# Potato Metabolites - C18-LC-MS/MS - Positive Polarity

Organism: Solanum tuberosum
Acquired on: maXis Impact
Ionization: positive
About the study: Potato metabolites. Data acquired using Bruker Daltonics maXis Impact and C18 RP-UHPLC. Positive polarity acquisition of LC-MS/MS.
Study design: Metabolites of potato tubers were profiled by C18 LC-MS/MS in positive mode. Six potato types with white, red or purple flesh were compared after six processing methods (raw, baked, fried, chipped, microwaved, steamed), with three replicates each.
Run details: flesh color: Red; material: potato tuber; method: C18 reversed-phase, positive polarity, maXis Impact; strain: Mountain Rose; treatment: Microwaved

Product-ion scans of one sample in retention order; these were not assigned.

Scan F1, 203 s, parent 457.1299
data <- data.frame(x = c(84.0814, 136.0730, 142.0351, 145.0492, 152.0615, 153.0315, 155.0501, 162.0305, 163.0345, 169.0464, 180.0941, 208.0556, 225.8583, 283.0618, 283.0852, 295.9610, 317.0834, 457.1281),
  int = c(107, 93, 97, 91, 156, 95, 97, 126, 124, 158, 145, 93, 91, 101, 97, 124, 145, 1000))

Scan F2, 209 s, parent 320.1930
data <- data.frame(x = c(84.0836, 85.0524, 85.0872, 95.0524, 110.0715, 117.0321, 127.0494, 129.1035, 130.1050, 145.0281, 149.0671, 177.0544, 219.1292, 234.1129, 236.1484, 248.1174, 266.1242, 305.1883),
  int = c(172, 174, 164, 174, 1000, 149, 174, 316, 249, 507, 229, 627, 246, 672, 269, 199, 184, 204))

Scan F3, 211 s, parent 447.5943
data <- data.frame(x = c(84.0796, 89.1043, 97.0331, 112.0497, 112.0745, 122.0687, 123.0467, 129.1090, 135.0441, 139.0371, 151.0367, 152.0564, 153.0669, 163.0411, 213.0992, 251.1364, 283.0552, 322.2112),
  int = c(152, 165, 388, 1000, 155, 142, 184, 138, 528, 160, 292, 383, 160, 295, 138, 354, 201, 142))

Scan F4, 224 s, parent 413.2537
data <- data.frame(x = c(84.0829, 110.0701, 112.0493, 117.0431, 127.0568, 136.0747, 143.1240, 145.0343, 145.0468, 150.0899, 163.0384, 164.0439, 167.1167, 186.1232, 215.1341, 233.1510, 255.0653, 329.1507),
  int = c(185, 157, 102, 88, 89, 122, 93, 98, 138, 107, 1000, 103, 189, 133, 102, 91, 112, 212))

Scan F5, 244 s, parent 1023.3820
data <- data.frame(x = c(115.0888, 163.0387, 177.0541, 178.0537, 248.1285, 265.1545, 266.1579, 267.1614, 271.0605, 272.0629, 289.0711, 433.1157, 434.1143, 579.1698, 580.1741, 741.2221, 742.2234, 743.2334),
  int = c(38, 25, 266, 50, 33, 1000, 117, 28, 137, 31, 44, 67, 25, 118, 48, 135, 48, 33))

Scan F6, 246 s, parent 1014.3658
data <- data.frame(x = c(125.0591, 142.0852, 160.0961, 161.0970, 175.0362, 207.0652, 208.0695, 271.0613, 281.1021, 322.1448, 323.1531, 351.1013, 369.1176, 370.1184, 527.2780, 531.1669, 660.1635, 1014.3676),
  int = c(93, 230, 481, 70, 103, 1000, 69, 99, 82, 270, 77, 74, 251, 76, 77, 89, 95, 215))

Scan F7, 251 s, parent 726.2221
data <- data.frame(x = c(135.0444, 145.0275, 163.0392, 164.0418, 165.0448, 181.0487, 337.0888, 355.1014, 356.1045, 357.1040, 377.0847),
  int = c(13, 13, 1000, 107, 16, 15, 11, 218, 50, 11, 14))

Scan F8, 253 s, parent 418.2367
data <- data.frame(x = c(84.0822, 120.0797, 129.1026, 130.0485, 130.1043, 147.0776, 159.1107, 182.1296, 183.1128, 200.1377, 205.0963, 207.1127, 222.1228, 228.1308, 240.1370, 276.1695, 285.1543, 404.2264),
  int = c(223, 274, 1000, 224, 107, 202, 98, 177, 265, 139, 240, 343, 195, 110, 120, 163, 104, 192))

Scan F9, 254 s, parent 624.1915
data <- data.frame(x = c(125.9902, 177.0536, 247.9310, 289.9405, 329.9589, 331.9537, 351.9588, 393.9684, 413.9757, 415.9713, 455.9855, 475.9905, 477.9876, 478.9888, 540.0046, 541.0045, 558.0152, 622.0280),
  int = c(13, 39, 12, 17, 11, 22, 19, 44, 26, 22, 31, 30, 55, 14, 146, 19, 51, 1000))

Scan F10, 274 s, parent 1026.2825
data <- data.frame(x = c(121.0279, 122.0310, 147.0430, 148.0455, 169.0479, 214.0520, 232.0638, 258.0404, 265.0694, 271.0580, 283.0786, 284.0791, 289.0683, 293.0989, 294.1037, 413.1210, 414.1200, 420.0890),
  int = c(992, 125, 1000, 147, 141, 140, 121, 379, 143, 154, 312, 147, 267, 978, 212, 509, 266, 131))

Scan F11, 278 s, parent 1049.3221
data <- data.frame(x = c(121.0301, 147.0443, 271.0586, 272.0627, 275.0945, 276.1081, 283.0577, 289.0693, 293.1002, 301.0691, 302.0725, 433.1138, 445.1139, 579.1741, 737.2100, 738.2079, 899.2590, 900.2632),
  int = c(98, 221, 595, 121, 93, 85, 661, 192, 354, 1000, 161, 188, 158, 280, 315, 135, 230, 135))

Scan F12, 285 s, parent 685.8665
data <- data.frame(x = c(129.1020, 136.0751, 169.0961, 173.1271, 177.0557, 183.1100, 185.0907, 187.1078, 188.1098, 201.1226, 202.1257, 282.1817, 302.1341, 303.1374, 355.1720, 356.1740, 622.0315, 628.3758),
  int = c(56, 69, 54, 196, 88, 61, 106, 1000, 93, 129, 54, 136, 148, 57, 535, 106, 75, 53))

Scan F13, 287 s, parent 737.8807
data <- data.frame(x = c(120.0793, 129.1023, 133.0604, 147.0442, 171.1142, 186.1261, 199.1100, 213.0859, 217.1328, 230.1131, 231.1190, 244.0918, 245.1292, 271.0602, 301.0694, 566.7689, 728.8802, 737.8840),
  int = c(138, 153, 132, 174, 87, 80, 120, 191, 121, 1000, 190, 79, 134, 343, 91, 81, 88, 353))

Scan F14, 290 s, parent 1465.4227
data <- data.frame(x = c(271.0594, 541.1113, 542.1143, 703.1651, 704.1679, 849.2230, 850.2203, 865.2191, 995.2562, 1011.2750, 1012.2802, 1157.3142, 1158.3182, 1173.3308, 1174.3373, 1303.3752, 1304.3721, 1465.4238),
  int = c(402, 1000, 316, 941, 344, 253, 137, 241, 123, 646, 348, 308, 179, 327, 161, 204, 128, 906))

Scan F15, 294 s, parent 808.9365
data <- data.frame(x = c(129.1019, 147.0408, 147.0780, 183.1488, 200.1393, 228.1328, 228.1684, 246.1429, 271.0581, 317.0686, 326.1752, 343.1963, 349.1507, 386.1600, 413.2146, 457.2375, 736.3996, 808.9355),
  int = c(419, 113, 169, 198, 160, 154, 127, 134, 137, 119, 127, 218, 162, 107, 168, 169, 181, 1000))

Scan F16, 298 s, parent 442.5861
data <- data.frame(x = c(84.0821, 86.0977, 111.0447, 119.0501, 129.1017, 136.0756, 147.0439, 148.0464, 155.0810, 165.0525, 216.1338, 235.1438, 247.1484, 271.0601, 272.0626, 292.1645, 293.1033, 433.1077),
  int = c(31, 26, 22, 60, 121, 84, 343, 48, 31, 24, 25, 24, 22, 1000, 175, 22, 26, 36))

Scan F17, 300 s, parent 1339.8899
data <- data.frame(x = c(271.0591, 272.0622, 273.0638, 433.1103, 434.1129, 435.1149, 725.2048, 726.2083, 727.2097, 728.2152, 887.2564, 888.2603, 889.2635, 890.2662),
  int = c(1000, 201, 28, 309, 83, 20, 448, 191, 50, 12, 603, 291, 96, 25))

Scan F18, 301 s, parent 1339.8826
data <- data.frame(x = c(147.0450, 271.0573, 272.0601, 273.0629, 293.0983, 433.1081, 434.1102, 435.1123, 725.1997, 726.2031, 727.2038, 728.2026, 865.9696, 887.2510, 888.2543, 889.2564, 890.2562),
  int = c(13, 1000, 180, 30, 27, 357, 81, 22, 389, 182, 47, 20, 11, 523, 268, 77, 24))

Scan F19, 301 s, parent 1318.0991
data <- data.frame(x = c(129.1010, 147.0749, 185.1623, 228.1353, 246.1412, 271.0561, 272.0597, 433.1104, 570.3277, 725.2003, 726.1992, 865.4688, 865.9714, 866.4725, 866.9736, 867.4727, 887.2479, 888.2573),
  int = c(99, 49, 60, 43, 49, 318, 61, 87, 50, 105, 74, 1000, 848, 427, 192, 46, 229, 97))

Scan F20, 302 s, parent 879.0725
data <- data.frame(x = c(121.0266, 129.1010, 147.0430, 147.0723, 185.1622, 246.1423, 271.0581, 272.0604, 289.0674, 293.0988, 433.1107, 725.1981, 726.2106, 792.9256, 865.4715, 865.9740, 866.4759, 866.9752),
  int = c(97, 149, 112, 63, 67, 42, 1000, 214, 84, 70, 139, 188, 73, 63, 307, 339, 157, 63))

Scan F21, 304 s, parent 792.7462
data <- data.frame(x = c(115.0873, 147.0477, 183.1505, 209.0914, 271.0581, 325.1064, 337.1057, 486.2540, 486.7587, 692.8564, 738.0555, 738.3879, 738.7260, 739.0519, 781.3889, 787.0630, 787.4117, 792.7451),
  int = c(66, 85, 81, 58, 128, 141, 104, 76, 58, 68, 123, 133, 121, 84, 80, 68, 73, 1000))

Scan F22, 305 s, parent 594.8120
data <- data.frame(x = c(84.0847, 115.0880, 120.0799, 121.0860, 129.1033, 208.0991, 226.1235, 243.1385, 271.0627, 300.1957, 391.2097, 450.2642, 462.2660, 486.2573, 486.7569, 539.2582, 574.3735, 582.3072),
  int = c(341, 367, 1000, 301, 490, 348, 450, 318, 563, 361, 338, 298, 348, 537, 636, 420, 338, 308))

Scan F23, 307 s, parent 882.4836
data <- data.frame(x = c(121.0284, 122.0363, 147.0445, 271.0598, 289.0679, 433.1134, 713.3502, 725.2037, 866.4881, 867.4989, 868.4874, 882.4843),
  int = c(9, 6, 9, 144, 11, 18, 5, 16, 23, 12, 6, 1000))

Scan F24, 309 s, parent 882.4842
data <- data.frame(x = c(147.0418, 185.1631, 213.1592, 229.1543, 271.0593, 272.0647, 275.0905, 289.0703, 293.0995, 326.2427, 433.1127, 441.3085, 725.2055, 872.4867, 872.9869, 873.4846, 873.9886, 882.4827),
  int = c(321, 183, 182, 165, 1000, 83, 107, 120, 151, 173, 147, 82, 244, 234, 203, 135, 137, 992))

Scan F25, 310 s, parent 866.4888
data <- data.frame(x = c(866.4905),
  int = c(1000))

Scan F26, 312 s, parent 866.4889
data <- data.frame(x = c(866.3583, 866.4873, 866.6647, 866.7067),
  int = c(6, 1000, 6, 5))

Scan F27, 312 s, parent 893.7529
data <- data.frame(x = c(121.0283, 129.1010, 177.0545, 178.0589, 185.1633, 271.0585, 272.0635, 287.0541, 289.0697, 290.0751, 305.0978, 323.1116, 324.1129, 456.2816, 872.4830, 872.9857, 873.4836, 873.9882),
  int = c(744, 581, 1000, 208, 211, 896, 329, 411, 986, 261, 220, 759, 236, 212, 990, 839, 532, 214))

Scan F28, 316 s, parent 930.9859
data <- data.frame(x = c(212.1017, 217.1317, 219.1313, 245.1258, 271.0593, 299.1329, 317.0634, 346.1725, 398.2004, 415.1835, 485.2305, 616.3257, 617.3273, 772.3865, 821.9192, 822.4231, 865.4435, 930.9857),
  int = c(234, 180, 157, 271, 133, 295, 227, 125, 209, 144, 135, 505, 162, 129, 158, 116, 124, 1000))

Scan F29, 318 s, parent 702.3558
data <- data.frame(x = c(129.1011, 130.0491, 147.0752, 183.1468, 185.0546, 211.1413, 230.0739, 246.1417, 276.1667, 299.1313, 326.1678, 327.1262, 327.1698, 411.2540, 502.2937, 555.2348, 587.8201, 588.3224),
  int = c(540, 206, 492, 633, 284, 221, 964, 197, 208, 174, 1000, 233, 267, 161, 178, 164, 387, 250))

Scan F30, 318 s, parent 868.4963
data <- data.frame(x = c(129.1055, 147.0434, 293.0980, 850.4798, 856.4233, 864.4418, 864.9426, 865.4522, 866.4816, 868.4963),
  int = c(5, 8, 7, 7, 7, 11, 10, 7, 310, 1000))
